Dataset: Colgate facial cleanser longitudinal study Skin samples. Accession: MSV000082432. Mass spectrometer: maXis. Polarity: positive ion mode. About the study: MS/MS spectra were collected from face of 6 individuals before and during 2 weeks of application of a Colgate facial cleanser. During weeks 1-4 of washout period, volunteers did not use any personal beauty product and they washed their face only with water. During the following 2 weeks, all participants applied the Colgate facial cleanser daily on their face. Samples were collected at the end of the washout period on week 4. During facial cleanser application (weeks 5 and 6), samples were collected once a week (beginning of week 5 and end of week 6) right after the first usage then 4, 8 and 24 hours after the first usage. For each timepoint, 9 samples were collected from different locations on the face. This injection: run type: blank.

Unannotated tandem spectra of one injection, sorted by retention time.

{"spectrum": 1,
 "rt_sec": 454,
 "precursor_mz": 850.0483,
 "mz": [185.1146, 227.9312, 288.9846, 328.9634, 359.9402, 411.9393, 655.9814, 808.0013, 808.9976, 850.0500],
 "h": [216, 164, 164, 157, 236, 249, 229, 999, 200, 521]}

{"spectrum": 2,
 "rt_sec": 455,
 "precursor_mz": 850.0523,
 "mz": [113.0595, 247.1651, 299.9303, 300.2585, 319.9330, 468.3199, 583.9738, 693.9995, 808.0161, 809.0214],
 "h": [231, 248, 272, 281, 223, 215, 223, 285, 999, 491]}

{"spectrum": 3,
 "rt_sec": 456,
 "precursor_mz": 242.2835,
 "mz": [85.1044, 121.1016, 125.0974, 180.1716, 226.1817],
 "h": [677, 521, 999, 333, 488]}

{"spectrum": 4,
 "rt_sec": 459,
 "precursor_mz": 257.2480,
 "mz": [83.0485, 85.1065, 96.0193, 122.9794, 171.0644, 173.1536, 187.1792, 229.2178, 241.2216, 257.2500],
 "h": [117, 125, 97, 150, 96, 105, 79, 79, 86, 999]}

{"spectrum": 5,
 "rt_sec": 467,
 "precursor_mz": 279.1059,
 "mz": [99.0045, 143.0709, 149.0265, 165.0902, 167.0324, 173.0434, 185.9291, 188.9693, 263.0827, 263.2401],
 "h": [219, 127, 100, 107, 94, 999, 103, 154, 103, 101]}

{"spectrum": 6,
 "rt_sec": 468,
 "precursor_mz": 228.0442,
 "mz": [107.0810, 151.0802, 169.0916, 211.1264, 228.0419],
 "h": [148, 55, 119, 183, 999]}

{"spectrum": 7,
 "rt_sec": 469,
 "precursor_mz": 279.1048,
 "mz": [81.0308, 97.0280, 99.0077, 111.0128, 149.0245, 173.0413, 175.1089, 233.1188, 261.2410, 279.1078],
 "h": [343, 144, 334, 192, 107, 999, 133, 118, 123, 606]}

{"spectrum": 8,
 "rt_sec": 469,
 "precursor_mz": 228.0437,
 "mz": [127.1138, 145.1148, 185.1530, 185.9882, 202.1099, 228.0413],
 "h": [164, 142, 99, 214, 119, 999]}

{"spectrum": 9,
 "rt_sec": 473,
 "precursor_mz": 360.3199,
 "mz": [105.0352, 109.1042, 123.1147, 136.0826, 163.0757, 187.1151, 249.2558, 267.2688, 341.3015, 342.3043],
 "h": [256, 235, 327, 185, 736, 185, 181, 935, 999, 469]}

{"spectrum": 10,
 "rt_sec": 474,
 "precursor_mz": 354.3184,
 "mz": [99.0602, 117.0736, 147.0896, 149.1337, 251.2695, 313.2917, 331.3032, 332.3019, 349.3130, 354.3189],
 "h": [69, 88, 85, 60, 54, 339, 999, 164, 63, 580]}

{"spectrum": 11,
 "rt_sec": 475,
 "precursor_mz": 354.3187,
 "mz": [131.0879, 147.0874, 222.0514, 313.2974, 314.2911, 331.3020, 332.3110, 333.3042, 350.3136, 354.3173],
 "h": [132, 62, 69, 141, 92, 928, 334, 83, 60, 999]}

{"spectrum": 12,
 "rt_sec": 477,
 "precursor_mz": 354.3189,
 "mz": [95.0166, 117.0725, 131.0862, 135.0831, 147.0838, 313.2878, 331.3030, 332.3032, 333.3029, 354.3188],
 "h": [171, 118, 225, 175, 150, 175, 966, 227, 145, 999]}

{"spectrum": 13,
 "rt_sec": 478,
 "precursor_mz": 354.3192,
 "mz": [117.0751, 147.0851, 153.1633, 313.2972, 314.2980, 331.3038, 332.3033, 349.3138, 350.3154, 354.3182],
 "h": [62, 104, 59, 191, 155, 999, 168, 82, 57, 984]}

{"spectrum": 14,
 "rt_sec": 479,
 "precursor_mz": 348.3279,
 "mz": [99.0831, 101.0585, 145.0801, 183.1110, 233.1856, 259.1669, 287.2613, 309.2256, 331.1427, 333.2869],
 "h": [613, 999, 746, 666, 853, 706, 560, 453, 972, 479]}

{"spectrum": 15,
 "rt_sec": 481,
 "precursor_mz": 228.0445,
 "mz": [164.1226, 209.1259, 228.0456],
 "h": [137, 50, 999]}

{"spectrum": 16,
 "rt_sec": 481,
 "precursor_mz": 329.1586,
 "mz": [95.0172, 251.0063, 255.0598, 267.2579, 295.1534, 311.2524, 313.2317, 327.1497, 327.1811, 329.1568],
 "h": [344, 265, 242, 246, 297, 237, 297, 302, 432, 999]}

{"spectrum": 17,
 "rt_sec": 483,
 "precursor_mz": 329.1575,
 "mz": [101.0581, 181.0810, 207.1254, 207.2179, 239.2342, 299.2639, 311.2270, 327.1713, 327.1967, 329.1582],
 "h": [218, 164, 385, 164, 250, 235, 143, 118, 218, 999]}

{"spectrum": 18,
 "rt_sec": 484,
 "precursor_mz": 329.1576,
 "mz": [163.1101, 173.0953, 239.0826, 255.1191, 311.3047, 327.0059, 327.2175, 327.2517, 329.1608],
 "h": [120, 240, 230, 226, 202, 86, 331, 255, 999]}

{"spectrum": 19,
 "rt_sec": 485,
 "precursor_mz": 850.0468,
 "mz": [258.9688, 280.9693, 388.9767, 475.9743, 561.9697, 675.9918, 766.9566, 808.0074, 809.0071, 850.0578],
 "h": [196, 186, 180, 209, 247, 202, 199, 999, 427, 186]}

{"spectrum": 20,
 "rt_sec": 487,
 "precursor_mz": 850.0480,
 "mz": [233.1159, 260.9645, 293.2158, 299.9193, 495.9568, 675.9829, 696.9971, 807.9964, 808.9970, 850.0402],
 "h": [213, 178, 188, 184, 191, 197, 210, 999, 362, 643]}

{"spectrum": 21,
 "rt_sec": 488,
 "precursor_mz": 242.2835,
 "mz": [126.1368, 131.0864, 171.0863, 181.1532],
 "h": [471, 999, 402, 666]}

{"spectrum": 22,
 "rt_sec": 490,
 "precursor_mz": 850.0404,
 "mz": [271.1282, 337.1106, 451.9612, 469.2527, 551.9926, 563.9666, 675.9906, 807.9996, 808.9927, 847.7666],
 "h": [132, 134, 164, 127, 139, 149, 271, 999, 149, 159]}

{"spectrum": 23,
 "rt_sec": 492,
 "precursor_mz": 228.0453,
 "mz": [85.0331, 109.1011, 141.0943, 149.0535, 152.1188, 210.1941, 228.0458],
 "h": [164, 91, 154, 112, 145, 95, 999]}

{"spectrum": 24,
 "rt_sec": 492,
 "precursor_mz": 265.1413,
 "mz": [107.0697, 127.0816, 151.1468, 182.0794, 248.1507, 249.1484, 265.1400],
 "h": [213, 198, 220, 205, 181, 216, 999]}

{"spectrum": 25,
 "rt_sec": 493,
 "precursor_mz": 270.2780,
 "mz": [107.0860, 209.0705, 230.2138, 252.1671, 254.1373, 270.2757],
 "h": [83, 52, 78, 61, 125, 999]}

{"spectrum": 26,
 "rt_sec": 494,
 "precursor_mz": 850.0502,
 "mz": [236.9648, 256.1212, 337.1119, 358.9489, 543.9755, 577.5146, 675.9905, 807.9916, 808.9922, 850.0437],
 "h": [168, 113, 131, 147, 142, 114, 122, 999, 186, 353]}

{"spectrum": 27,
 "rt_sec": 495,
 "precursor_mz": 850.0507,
 "mz": [246.9177, 299.9218, 435.1846, 543.9590, 575.4995, 576.5040, 675.9570, 807.9965, 809.0203, 810.1019],
 "h": [293, 205, 167, 255, 176, 188, 252, 999, 173, 234]}

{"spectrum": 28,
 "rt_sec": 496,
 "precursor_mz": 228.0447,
 "mz": [177.1394, 191.1339, 228.0463],
 "h": [151, 24, 999]}

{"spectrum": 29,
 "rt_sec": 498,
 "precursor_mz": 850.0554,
 "mz": [199.1366, 245.9321, 397.1540, 562.9518, 563.9598, 576.5189, 675.9960, 677.0119, 807.9951, 850.0535],
 "h": [127, 154, 147, 139, 176, 182, 158, 131, 999, 242]}

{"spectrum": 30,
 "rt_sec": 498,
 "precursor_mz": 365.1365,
 "mz": [109.1001, 163.0694, 235.1219, 243.1053, 346.2788, 349.2193, 363.1730, 365.1394],
 "h": [68, 94, 43, 44, 68, 121, 80, 999]}

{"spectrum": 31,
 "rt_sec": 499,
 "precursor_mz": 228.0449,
 "mz": [90.9827, 119.0849, 172.1428, 200.9764, 228.0468],
 "h": [154, 106, 68, 244, 999]}

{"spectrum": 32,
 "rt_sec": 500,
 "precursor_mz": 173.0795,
 "mz": [139.9899, 173.0796],
 "h": [167, 999]}

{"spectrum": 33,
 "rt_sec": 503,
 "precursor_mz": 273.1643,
 "mz": [97.1022, 193.0721, 235.1203, 255.1886, 256.2127, 257.1227, 257.1492, 271.2781, 273.1659],
 "h": [204, 181, 92, 220, 131, 105, 177, 223, 999]}

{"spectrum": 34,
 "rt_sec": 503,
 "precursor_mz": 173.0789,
 "mz": [173.0773],
 "h": [999]}

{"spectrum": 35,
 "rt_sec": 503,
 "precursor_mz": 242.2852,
 "mz": [205.1980, 242.2839],
 "h": [160, 999]}

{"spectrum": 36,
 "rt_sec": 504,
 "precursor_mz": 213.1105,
 "mz": [195.1063, 195.2180, 213.1091],
 "h": [289, 53, 999]}

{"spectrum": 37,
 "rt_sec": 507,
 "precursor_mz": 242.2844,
 "mz": [241.1260, 242.2854],
 "h": [109, 999]}

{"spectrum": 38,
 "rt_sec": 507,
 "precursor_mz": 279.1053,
 "mz": [81.0305, 149.0250, 173.0415, 179.0810, 195.1389, 219.1824, 249.0651, 262.2491, 279.1069],
 "h": [103, 148, 999, 117, 127, 105, 105, 105, 482]}

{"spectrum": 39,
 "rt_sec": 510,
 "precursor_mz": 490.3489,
 "mz": [97.0720, 133.1066, 191.0688, 233.1493, 249.0642, 305.1266, 362.1946, 417.2611, 473.3169, 474.3204],
 "h": [271, 399, 283, 333, 589, 801, 310, 279, 999, 410]}

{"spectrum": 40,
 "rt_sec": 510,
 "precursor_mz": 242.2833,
 "mz": [111.0452, 242.2862],
 "h": [52, 999]}

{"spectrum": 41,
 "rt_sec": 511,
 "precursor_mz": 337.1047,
 "mz": [115.0769, 202.0823, 251.1583, 291.2549, 303.3027, 322.3227, 335.1550, 335.1856, 335.2286, 337.1077],
 "h": [40, 42, 41, 44, 59, 42, 46, 70, 45, 999]}

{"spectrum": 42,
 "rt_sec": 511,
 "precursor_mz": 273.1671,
 "mz": [98.9157, 177.1221, 186.0935, 193.1186, 195.1369, 270.0857, 270.3241],
 "h": [761, 777, 618, 555, 999, 301, 682]}

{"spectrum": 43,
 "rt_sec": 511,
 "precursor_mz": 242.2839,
 "mz": [191.1122, 223.0946, 227.1960, 242.2810],
 "h": [125, 44, 106, 999]}

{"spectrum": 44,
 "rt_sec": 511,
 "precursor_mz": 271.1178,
 "mz": [95.0877, 108.0431, 124.0473, 157.1257, 173.0971, 181.1602, 189.1209, 203.0780, 235.0920, 255.2272],
 "h": [733, 616, 414, 999, 892, 627, 478, 531, 308, 425]}

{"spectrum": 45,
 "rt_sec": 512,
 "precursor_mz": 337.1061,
 "mz": [115.0749, 190.0191, 195.0694, 223.2113, 226.0820, 251.2401, 321.3193, 335.1684, 335.2199, 337.1084],
 "h": [52, 47, 36, 42, 35, 32, 121, 75, 33, 999]}

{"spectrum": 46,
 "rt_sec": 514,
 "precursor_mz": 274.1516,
 "mz": [114.0378, 157.0815, 163.1080, 189.0500, 239.1719, 272.0845, 272.1472],
 "h": [688, 555, 898, 333, 566, 455, 999]}

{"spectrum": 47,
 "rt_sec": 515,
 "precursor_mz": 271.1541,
 "mz": [103.1094, 109.1067, 125.1305, 156.9944, 209.1204, 229.1331, 235.1693, 237.1441, 254.2444, 271.1545],
 "h": [48, 118, 94, 135, 92, 102, 68, 126, 111, 999]}

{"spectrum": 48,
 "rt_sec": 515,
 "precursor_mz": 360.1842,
 "mz": [163.0790, 164.0778, 208.1146, 220.1848, 239.1268, 253.1424, 255.1568, 290.2608, 305.2473, 319.0610],
 "h": [999, 258, 129, 181, 176, 163, 152, 116, 113, 134]}

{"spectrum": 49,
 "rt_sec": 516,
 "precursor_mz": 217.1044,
 "mz": [91.0556, 135.0752, 139.0676, 148.0904, 173.0827, 201.1485, 215.1259, 217.1061],
 "h": [123, 91, 70, 47, 27, 77, 83, 999]}

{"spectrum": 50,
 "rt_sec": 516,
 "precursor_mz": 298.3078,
 "mz": [149.1297, 171.1138, 235.1370, 252.8724, 257.2493, 279.1673, 280.3044, 281.2461, 283.0317, 298.3069],
 "h": [95, 40, 45, 99, 29, 41, 63, 68, 100, 999]}

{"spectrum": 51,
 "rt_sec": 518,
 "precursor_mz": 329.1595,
 "mz": [135.1187, 149.0572, 166.1185, 230.1406, 271.2302, 286.2777, 295.1907, 327.1797, 327.2399, 329.1634],
 "h": [195, 147, 114, 220, 192, 145, 125, 161, 195, 999]}

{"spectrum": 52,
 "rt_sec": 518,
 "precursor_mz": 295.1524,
 "mz": [97.0669, 111.1210, 121.0579, 178.0948, 217.1509, 219.1526, 243.2055, 260.1665, 293.1388, 295.1523],
 "h": [126, 152, 155, 197, 136, 163, 107, 157, 291, 999]}

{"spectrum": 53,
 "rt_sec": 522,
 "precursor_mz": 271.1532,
 "mz": [136.0472, 147.1191, 193.1291, 194.1214, 197.0719, 217.1568, 253.1768, 255.1203],
 "h": [999, 919, 951, 206, 634, 206, 824, 698]}

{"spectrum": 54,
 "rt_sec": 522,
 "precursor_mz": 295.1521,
 "mz": [175.1489, 207.1010, 253.1460, 265.0185, 293.1376, 293.2142, 295.1541],
 "h": [169, 99, 90, 112, 114, 108, 999]}

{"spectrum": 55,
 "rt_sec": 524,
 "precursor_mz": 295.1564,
 "mz": [123.0761, 157.0486, 166.0794, 173.0897, 179.1095, 253.1015, 277.1745, 279.1677, 293.0489, 295.1523],
 "h": [86, 150, 79, 45, 179, 88, 72, 91, 174, 999]}

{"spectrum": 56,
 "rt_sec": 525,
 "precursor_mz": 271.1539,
 "mz": [127.0402, 155.1469, 186.1168, 207.0982, 237.1470, 253.1518, 255.2025, 269.1362, 269.2168, 271.1543],
 "h": [173, 117, 176, 164, 173, 123, 287, 318, 142, 999]}

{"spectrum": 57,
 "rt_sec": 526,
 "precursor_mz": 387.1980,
 "mz": [123.0801, 180.1501, 239.1396, 242.1412, 291.1926, 324.8809, 325.3239, 333.2459, 385.2541, 387.2018],
 "h": [176, 165, 215, 215, 188, 161, 144, 170, 168, 999]}

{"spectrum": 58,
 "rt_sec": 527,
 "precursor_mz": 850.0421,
 "mz": [225.0526, 288.0168, 355.0714, 360.9203, 372.0995, 451.9647, 549.3638, 808.0086, 809.0040, 850.0530],
 "h": [169, 178, 135, 137, 146, 133, 133, 999, 216, 434]}

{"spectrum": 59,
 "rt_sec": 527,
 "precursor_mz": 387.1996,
 "mz": [100.0795, 247.1677, 255.1252, 351.2491, 351.2947, 385.1453, 385.1764, 385.2282, 385.2673, 387.2006],
 "h": [291, 206, 151, 166, 188, 168, 156, 316, 253, 999]}

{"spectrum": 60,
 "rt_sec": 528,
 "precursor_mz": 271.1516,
 "mz": [126.0997, 157.0812, 197.0796, 197.1548, 211.1689, 217.1978, 237.1819, 253.1799, 269.1405, 271.1516],
 "h": [117, 117, 119, 69, 49, 146, 67, 115, 89, 999]}
